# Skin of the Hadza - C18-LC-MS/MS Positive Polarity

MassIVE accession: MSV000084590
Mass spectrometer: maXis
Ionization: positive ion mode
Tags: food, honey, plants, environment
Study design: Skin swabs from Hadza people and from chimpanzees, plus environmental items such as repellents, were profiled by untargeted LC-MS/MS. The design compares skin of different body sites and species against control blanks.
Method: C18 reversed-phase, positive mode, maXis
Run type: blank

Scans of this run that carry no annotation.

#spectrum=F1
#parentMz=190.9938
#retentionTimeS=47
|Mass|INTENSITY|
|---|---|
|84.956|4|
|96.943|9|
|98.958|6|
|105.974|4|
|108.938|5|
|116.964|6|
|121.971|6|
|122.972|5|
|125.991|24|
|126.948|6|
|126.986|6|
|136.963|6|
|137.966|6|
|139.984|7|
|140.111|3|
|140.978|7|
|143.956|4|
|144.002|6|
|144.967|6|
|144.986|7|
|146.939|6|
|149.006|7|
|149.124|2|
|149.964|13|
|154.938|7|
|154.960|5|
|164.952|4|
|166.984|34|
|167.978|100|
|168.977|7|
|169.197|6|
|169.969|6|
|170.080|7|
|170.187|5|
|178.957|5|
END

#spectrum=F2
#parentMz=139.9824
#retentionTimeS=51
|Mass|INTENSITY|
|---|---|
|80.942|11|
|82.045|3|
|97.963|15|
|98.954|17|
|108.012|6|
|108.959|14|
|116.000|6|
|116.967|32|
|117.968|15|
|118.972|12|
|121.028|9|
|121.975|13|
|126.960|10|
|128.976|1|
|139.982|100|
END

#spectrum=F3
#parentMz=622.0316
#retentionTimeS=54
|Mass|INTENSITY|
|---|---|
|207.951|9|
|266.924|9|
|267.945|10|
|269.999|16|
|289.943|10|
|290.004|23|
|290.929|12|
|329.960|23|
|335.175|13|
|349.964|9|
|364.874|12|
|370.233|11|
|370.887|14|
|373.976|20|
|393.968|9|
|395.987|8|
|413.990|11|
|430.346|9|
|448.778|9|
|455.984|15|
|458.985|8|
|475.990|13|
|477.992|10|
|480.804|18|
|509.801|18|
|519.131|8|
|520.409|12|
|520.482|15|
|521.864|9|
|522.770|9|
|523.989|11|
|540.010|19|
|540.908|15|
|558.006|11|
|581.141|8|
|622.035|100|
END

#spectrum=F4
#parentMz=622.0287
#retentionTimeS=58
|Mass|INTENSITY|
|---|---|
|165.941|20|
|206.968|14|
|227.927|18|
|228.910|15|
|241.801|17|
|247.930|12|
|248.914|12|
|249.985|23|
|268.921|15|
|269.939|16|
|272.933|15|
|287.941|16|
|289.942|15|
|309.947|13|
|341.008|15|
|349.955|16|
|351.970|11|
|365.024|11|
|382.846|12|
|391.972|13|
|393.962|13|
|396.951|15|
|410.735|15|
|456.003|19|
|456.865|12|
|461.043|15|
|467.890|12|
|475.993|19|
|477.982|24|
|478.952|12|
|478.986|15|
|498.132|20|
|506.259|16|
|558.019|23|
|580.114|12|
|622.032|100|
END

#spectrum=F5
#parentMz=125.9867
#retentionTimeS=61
|Mass|INTENSITY|
|---|---|
|80.947|54|
|80.990|28|
|84.959|100|
END

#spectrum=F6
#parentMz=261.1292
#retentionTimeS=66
|Mass|INTENSITY|
|---|---|
|157.991|26|
|159.966|39|
|185.992|19|
|186.117|27|
|187.111|6|
|187.141|29|
|203.032|23|
|207.007|30|
|218.170|48|
|219.001|34|
|221.042|25|
|222.042|28|
|237.951|22|
|244.031|25|
|261.132|100|
END

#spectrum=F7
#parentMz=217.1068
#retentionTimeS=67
|Mass|INTENSITY|
|---|---|
|154.090|31|
|154.995|20|
|158.081|27|
|176.936|58|
|176.975|15|
|177.979|17|
|180.978|19|
|186.924|23|
|191.010|17|
|192.949|10|
|193.947|13|
|194.946|18|
|200.129|21|
|217.104|100|
END

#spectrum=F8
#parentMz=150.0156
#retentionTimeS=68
|Mass|INTENSITY|
|---|---|
|97.991|28|
|104.004|26|
|105.031|23|
|122.019|34|
|128.007|45|
|131.933|40|
|132.005|100|
|133.084|42|
|133.920|39|
|139.981|26|
|146.029|26|
|148.192|18|
|150.012|99|
END

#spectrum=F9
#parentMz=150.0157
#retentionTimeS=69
|Mass|INTENSITY|
|---|---|
|88.008|38|
|89.058|39|
|102.971|31|
|104.006|31|
|107.086|50|
|110.007|39|
|126.997|28|
|128.041|39|
|131.975|30|
|132.038|4|
|132.072|32|
|136.057|9|
|150.017|100|
END

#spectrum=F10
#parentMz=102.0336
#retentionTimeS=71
|Mass|INTENSITY|
|---|---|
|79.017|66|
|84.961|25|
|88.022|100|
|88.100|12|
|90.019|18|
|90.944|13|
|97.030|20|
|97.082|3|
|100.030|21|
END

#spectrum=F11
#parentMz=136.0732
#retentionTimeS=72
|Mass|INTENSITY|
|---|---|
|113.031|61|
|125.004|51|
|131.990|46|
|136.076|100|
END

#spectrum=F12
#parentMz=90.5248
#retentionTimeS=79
|Mass|INTENSITY|
|---|---|
|79.017|25|
|79.184|8|
|79.435|7|
|79.522|33|
|81.519|26|
|81.785|2|
|88.022|100|
|88.102|6|
|88.522|31|
|90.526|23|
END

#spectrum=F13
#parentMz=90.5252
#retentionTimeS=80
|Mass|INTENSITY|
|---|---|
|79.018|57|
|79.996|23|
|86.022|88|
|87.008|60|
|88.018|100|
END

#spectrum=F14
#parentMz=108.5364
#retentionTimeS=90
|Mass|INTENSITY|
|---|---|
|76.109|100|
|90.946|75|
|96.011|88|
END

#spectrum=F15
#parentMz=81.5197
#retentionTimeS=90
|Mass|INTENSITY|
|---|---|
|79.018|100|
END

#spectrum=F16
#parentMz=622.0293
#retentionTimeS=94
|Mass|INTENSITY|
|---|---|
|150.940|11|
|226.973|9|
|246.914|8|
|267.010|6|
|285.944|12|
|289.877|8|
|299.020|10|
|309.962|6|
|311.956|7|
|332.815|10|
|333.944|9|
|340.916|14|
|351.962|18|
|375.032|11|
|381.816|9|
|387.885|9|
|403.837|10|
|413.985|9|
|432.831|9|
|448.797|6|
|458.817|7|
|464.023|9|
|475.999|17|
|477.981|7|
|512.617|12|
|520.652|11|
|531.509|10|
|540.006|11|
|548.306|8|
|562.875|8|
|569.541|8|
|571.507|9|
|577.449|6|
|578.879|8|
|599.134|6|
|622.027|100|
END

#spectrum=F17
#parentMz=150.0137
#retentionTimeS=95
|Mass|INTENSITY|
|---|---|
|109.992|45|
|110.009|74|
|130.932|35|
|131.977|64|
|132.005|100|
|133.002|48|
|150.013|64|
END

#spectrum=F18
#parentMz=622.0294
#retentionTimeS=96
|Mass|INTENSITY|
|---|---|
|111.972|14|
|187.942|23|
|210.980|12|
|212.925|21|
|232.922|16|
|244.918|15|
|252.936|12|
|269.946|14|
|270.845|11|
|289.948|11|
|292.918|13|
|309.955|13|
|311.950|14|
|329.971|13|
|337.179|12|
|351.966|12|
|367.109|13|
|368.878|13|
|376.717|15|
|380.904|11|
|388.865|13|
|393.963|11|
|396.967|11|
|413.973|15|
|415.973|12|
|417.382|14|
|437.875|11|
|455.990|18|
|463.938|12|
|478.982|11|
|479.856|12|
|508.467|14|
|519.985|16|
|566.594|15|
|619.713|22|
|622.028|100|
END

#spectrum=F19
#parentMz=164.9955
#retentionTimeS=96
|Mass|INTENSITY|
|---|---|
|94.956|7|
|102.967|57|
|106.023|13|
|109.922|36|
|124.046|77|
|124.083|100|
|131.042|72|
|140.982|100|
|140.999|65|
|141.981|16|
|148.973|53|
|149.082|53|
|151.973|55|
END

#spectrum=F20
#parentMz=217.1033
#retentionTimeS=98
|Mass|INTENSITY|
|---|---|
|99.078|13|
|113.964|25|
|125.989|19|
|130.017|24|
|133.950|2|
|133.991|18|
|134.139|2|
|134.969|14|
|158.074|15|
|162.971|14|
|170.993|21|
|171.071|4|
|172.092|9|
|175.937|11|
|176.933|12|
|176.980|12|
|177.980|17|
|186.943|19|
|189.014|14|
|190.008|18|
|194.946|16|
|195.229|6|
|196.994|11|
|207.130|22|
|214.911|2|
|217.105|100|
END

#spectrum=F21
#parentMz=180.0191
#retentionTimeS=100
|Mass|INTENSITY|
|---|---|
|97.990|26|
|122.058|28|
|130.130|3|
|137.937|33|
|138.971|45|
|139.981|48|
|140.963|26|
|140.992|35|
|144.015|40|
|151.162|11|
|157.976|57|
|157.984|100|
|158.983|41|
|160.987|22|
|162.096|39|
|163.001|28|
|172.155|60|
|180.018|62|
END

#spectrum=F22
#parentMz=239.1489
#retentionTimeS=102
|Mass|INTENSITY|
|---|---|
|83.084|37|
|88.046|29|
|116.968|41|
|133.091|31|
|141.962|43|
|154.918|48|
|162.003|36|
|172.097|100|
|192.149|18|
|193.018|37|
|197.936|44|
|210.138|37|
|214.955|17|
|216.974|47|
|219.962|62|
|220.024|43|
|234.990|42|
|239.153|38|
END

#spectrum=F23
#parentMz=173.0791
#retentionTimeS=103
|Mass|INTENSITY|
|---|---|
|87.041|26|
|95.086|13|
|105.033|25|
|109.096|22|
|114.087|24|
|117.966|34|
|117.998|24|
|132.003|65|
|144.991|33|
|149.937|21|
|150.013|25|
|150.955|16|
|150.994|29|
|153.954|31|
|155.109|13|
|155.964|20|
|162.011|19|
|168.033|27|
|170.007|25|
|173.079|100|
END

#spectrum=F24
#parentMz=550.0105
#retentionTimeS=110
|Mass|INTENSITY|
|---|---|
|166.941|40|
|181.055|55|
|221.918|37|
|246.922|29|
|247.936|43|
|248.913|36|
|282.985|43|
|346.765|36|
|362.929|48|
|372.855|26|
|374.904|32|
|383.876|9|
|385.900|61|
|388.886|35|
|402.706|18|
|413.894|51|
|432.928|39|
|438.889|42|
|442.332|40|
|496.861|26|
|508.989|60|
|510.007|59|
|511.166|36|
|513.146|22|
|519.004|45|
|519.199|12|
|526.003|50|
|526.491|45|
|526.987|100|
|528.002|37|
|528.473|47|
|531.496|44|
|531.993|18|
|534.509|75|
|538.488|47|
|543.946|25|
END

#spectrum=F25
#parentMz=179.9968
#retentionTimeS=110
|Mass|INTENSITY|
|---|---|
|78.996|42|
|96.997|53|
|97.988|57|
|105.042|46|
|122.054|41|
|134.978|42|
|138.978|35|
|140.984|38|
|142.958|29|
|143.991|75|
|155.986|49|
|157.979|100|
|157.996|57|
|162.909|40|
|168.927|46|
END

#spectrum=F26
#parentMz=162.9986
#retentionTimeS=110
|Mass|INTENSITY|
|---|---|
|84.959|56|
|98.927|39|
|98.951|23|
|122.969|27|
|138.992|33|
|139.083|8|
|139.982|100|
|140.982|43|
|143.996|33|
|149.942|32|
|150.005|9|
|150.159|20|
|153.941|11|
END

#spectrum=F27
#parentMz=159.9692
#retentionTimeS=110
|Mass|INTENSITY|
|---|---|
|90.949|25|
|97.969|33|
|98.043|5|
|98.969|30|
|101.007|32|
|113.962|34|
|115.979|15|
|119.963|32|
|137.986|24|
|138.987|27|
|139.976|30|
|141.088|29|
|141.954|30|
|141.975|22|
|142.974|19|
|143.112|18|
|146.996|27|
|159.968|100|
END

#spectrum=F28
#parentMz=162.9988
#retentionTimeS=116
|Mass|INTENSITY|
|---|---|
|84.959|14|
|99.968|19|
|121.971|19|
|125.986|17|
|127.097|27|
|128.971|15|
|129.978|16|
|138.982|37|
|139.980|100|
|140.979|19|
|143.958|6|
|143.996|19|
|145.091|14|
|149.978|14|
|162.995|27|
END

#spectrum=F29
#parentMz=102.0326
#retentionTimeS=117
|Mass|INTENSITY|
|---|---|
|76.876|15|
|79.016|56|
|80.019|12|
|86.009|19|
|88.022|100|
|90.019|21|
|90.087|3|
|91.025|16|
|94.983|13|
|97.027|56|
|98.884|10|
END

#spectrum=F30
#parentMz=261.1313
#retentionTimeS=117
|Mass|INTENSITY|
|---|---|
|114.885|4|
|141.051|34|
|144.000|70|
|162.010|31|
|178.978|38|
|190.922|39|
|192.927|4|
|197.016|42|
|199.019|32|
|200.999|13|
|202.037|34|
|203.033|35|
|203.062|39|
|214.086|45|
|215.059|29|
|217.017|63|
|221.025|34|
|221.044|24|
|221.169|28|
|238.940|34|
|239.992|57|
|244.289|44|
|253.087|4|
|261.131|100|
END

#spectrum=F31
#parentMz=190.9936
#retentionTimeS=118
|Mass|INTENSITY|
|---|---|
|84.957|9|
|86.059|8|
|87.045|5|
|98.960|10|
|101.948|8|
|105.960|8|
|105.974|6|
|107.954|8|
|116.970|5|
|120.971|4|
|121.967|18|
|125.966|6|
|125.995|10|
|126.959|10|
|128.002|6|
|129.933|7|
|130.085|9|
|137.991|8|
|139.983|15|
|140.977|8|
|145.050|7|
|148.965|6|
|149.967|37|
|150.961|7|
|162.030|6|
|163.057|8|
|166.980|18|
|167.919|4|
|167.977|100|
|168.024|7|
|168.086|5|
|168.974|6|
|169.952|8|
|169.976|5|
|174.002|6|
|190.993|6|
END

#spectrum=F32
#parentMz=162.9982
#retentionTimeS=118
|Mass|INTENSITY|
|---|---|
|97.994|22|
|125.986|23|
|138.987|24|
|139.957|18|
|139.980|100|
|140.131|3|
|140.979|27|
|143.010|28|
|143.997|31|
|163.002|82|
END

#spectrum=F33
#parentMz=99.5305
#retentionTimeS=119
|Mass|INTENSITY|
|---|---|
|79.018|61|
|87.001|65|
|88.023|100|
|90.946|68|
|96.009|63|
|97.029|61|
|98.026|81|
END

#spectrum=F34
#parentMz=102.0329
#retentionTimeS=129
|Mass|INTENSITY|
|---|---|
|79.016|56|
|79.946|5|
|84.961|54|
|88.024|100|
|99.026|44|
|100.032|60|
END

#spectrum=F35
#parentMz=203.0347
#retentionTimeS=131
|Mass|INTENSITY|
|---|---|
|84.958|37|
|97.064|24|
|97.990|100|
|101.061|25|
|101.948|44|
|117.981|21|
|130.089|46|
|139.976|41|
|143.103|31|
|143.996|31|
|145.003|26|
|160.995|38|
|162.005|33|
|162.953|33|
|163.024|19|
|163.858|11|
|163.937|29|
|169.104|38|
|170.970|23|
|177.985|39|
|178.975|32|
|178.996|33|
|184.958|21|
|186.012|37|
|186.120|40|
|194.948|44|
|199.000|33|
END

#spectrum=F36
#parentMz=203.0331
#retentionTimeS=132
|Mass|INTENSITY|
|---|---|
|84.961|56|
|119.035|36|
|126.986|41|
|131.085|36|
|135.985|40|
|138.992|25|
|143.998|86|
|144.061|29|
|144.998|47|
|160.964|66|
|160.990|28|
|161.874|27|
|162.010|48|
|162.999|31|
|164.995|35|
|177.044|48|
|178.975|25|
|179.977|38|
|180.020|100|
|183.978|25|
|190.176|10|
END

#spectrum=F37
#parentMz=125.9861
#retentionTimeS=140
|Mass|INTENSITY|
|---|---|
|84.958|100|
|115.026|54|
|116.962|9|
END

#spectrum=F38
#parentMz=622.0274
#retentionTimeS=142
|Mass|INTENSITY|
|---|---|
|83.021|13|
|201.992|13|
|242.924|10|
|246.111|12|
|267.098|12|
|309.949|10|
|315.894|9|
|323.999|10|
|329.958|10|
|344.397|12|
|353.141|9|
|354.941|9|
|375.409|14|
|393.965|10|
|405.873|10|
|409.860|14|
|415.973|10|
|416.768|12|
|431.367|15|
|433.993|12|
|454.725|12|
|470.896|10|
|477.976|18|
|485.823|13|
|492.326|13|
|496.779|9|
|533.913|11|
|538.305|21|
|539.997|9|
|557.829|11|
|558.018|10|
|558.797|13|
|558.924|14|
|569.763|14|
|570.466|12|
|622.031|100|
END

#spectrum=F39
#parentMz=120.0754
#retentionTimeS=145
|Mass|INTENSITY|
|---|---|
|84.958|47|
|91.965|48|
|97.031|100|
|102.968|41|
|103.037|35|
|106.031|39|
|108.020|49|
|113.960|67|
|113.977|43|
END

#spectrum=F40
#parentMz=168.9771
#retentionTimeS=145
|Mass|INTENSITY|
|---|---|
|98.953|60|
|122.028|39|
|126.988|42|
|140.987|48|
|141.983|62|
|144.961|100|
|144.984|48|
|145.955|34|
|149.969|42|
|151.960|53|
|168.978|45|
END
